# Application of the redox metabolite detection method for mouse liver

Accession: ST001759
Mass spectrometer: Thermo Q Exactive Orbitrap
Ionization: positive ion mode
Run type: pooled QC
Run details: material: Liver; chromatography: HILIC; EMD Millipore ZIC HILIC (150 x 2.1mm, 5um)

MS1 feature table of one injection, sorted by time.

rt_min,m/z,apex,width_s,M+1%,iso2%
5.48,228.098,1.2e5,29,-,-
5.48,146.106,4.7e4,21,-,-
5.48,129.066,4.7e4,18,-,-
5.48,111.055,4.4e4,20,-,-
5.48,493.350,3.8e4,33,-,-
5.48,602.462,3.2e4,15,-,-
5.48,192.066,3.1e4,11,-,-
5.48,187.108,3.1e4,17,-,-
5.48,143.107,2.8e4,20,-,-
5.48,685.202,2.6e4,38,-,-
5.48,540.447,2.5e4,12,-,-
5.50,144.107,7.4e4,17,-,-
5.50,146.109,2.9e4,14,-,-
5.53,144.097,9.2e4,14,-,-
5.53,145.099,4.7e4,17,-,-
5.53,132.098,4.2e4,12,-,-
5.53,132.107,3.9e4,14,-,-
5.53,521.381,3.9e4,32,-,-
5.53,665.465,2.9e4,17,-,-
5.53,247.227,2.5e4,35,-,-
5.55,209.092,7.2e4,26,-,-
5.55,74.098,5.2e4,20,-,-
5.55,178.152,3.6e4,44,-,-
5.58,144.096,9.0e4,20,-,-
5.58,200.128,3.3e4,45,-,-
5.58,217.068,2.9e4,12,-,-
5.58,496.420,2.9e4,12,-,-
5.58,144.056,2.6e4,9,-,-
5.58,370.233,2.4e4,15,-,-
5.60,176.066,1.4e5,21,-,-
5.60,261.121,6.3e4,27,-,-
5.60,169.134,4.0e4,93,-,-
5.60,762.590,4.0e4,18,-,-
5.60,630.493,3.5e4,18,-,-
5.60,125.096,2.9e4,15,-,-
5.60,217.107,2.5e4,29,-,-
5.63,259.103,7.0e4,15,-,-
5.63,367.005,5.1e4,21,-,-
5.63,216.058,5.0e4,29,-,-
5.63,74.060,3.9e4,80,-,-
5.63,74.099,3.5e4,14,-,-
5.63,129.139,2.5e4,15,-,-
5.63,785.585,2.3e4,18,-,-
5.65,321.041,4.0e4,14,-,-
5.65,128.071,3.3e4,35,-,-
5.65,271.140,3.0e4,11,-,-
5.65,220.177,2.6e4,9,-,-
5.68,410.968,1.0e5,20,-,-
5.68,115.123,5.5e4,54,-,-
5.68,155.081,4.4e4,20,-,-
5.68,250.051,3.7e4,26,-,-
5.68,285.200,3.6e4,17,-,-
5.68,225.196,3.2e4,32,-,-
5.68,319.284,3.2e4,11,-,-
5.68,404.236,3.1e4,12,-,-
5.68,341.397,2.9e4,15,-,-
5.68,198.112,2.9e4,21,-,-
5.68,239.128,2.7e4,27,-,-
5.68,133.099,2.6e4,15,-,-
5.70,81.045,2.9e4,20,-,-
5.73,601.522,2.6e4,20,-,-
5.75,168.077,6.3e4,20,-,-
5.75,165.051,4.5e4,9,-,-
5.75,220.182,3.8e4,29,-,-
5.78,205.120,1.6e5,6,-,-
5.78,76.076,1.0e5,18,-,-
5.78,185.092,4.4e4,42,-,-
5.78,152.071,4.1e4,20,-,-
5.78,758.219,3.9e4,71,-,-
5.78,204.144,3.9e4,9,-,-
5.80,137.050,9.5e4,15,-,-
5.80,233.113,8.4e4,17,-,-
5.80,171.100,7.4e4,68,-,-
5.80,264.155,7.2e4,7,-,-
5.80,232.129,6.5e4,11,-,-
5.80,284.098,5.0e4,17,-,-
5.80,152.082,4.9e4,7,-,-
5.80,448.349,4.7e4,9,-,-
5.80,174.112,4.7e4,18,-,-
5.80,200.165,4.4e4,39,-,-
5.80,181.028,4.3e4,17,-,-
5.80,157.061,3.7e4,15,-,-
5.80,99.055,3.3e4,48,-,-
5.80,439.381,2.7e4,12,-,-
5.83,432.086,2.4e5,12,-,-
5.83,202.119,2.1e5,22,-,-
5.83,145.049,2.1e5,19,-,-
5.83,137.040,1.4e5,13,-,-
5.83,184.060,9.9e4,10,-,-
5.83,156.077,9.4e4,20,-,-
5.83,207.079,8.9e4,23,-,-
5.83,110.071,5.8e4,9,-,-
5.83,202.071,5.5e4,10,-,-
5.83,400.305,5.1e4,166,-,-
5.83,304.248,5.0e4,178,-,-
5.83,322.258,2.8e4,30,-,-
5.85,204.109,2.1e5,16,-,-
5.85,204.107,1.8e5,7,-,-
5.85,455.162,1.8e5,9,-,-
5.85,204.201,1.6e5,15,-,-
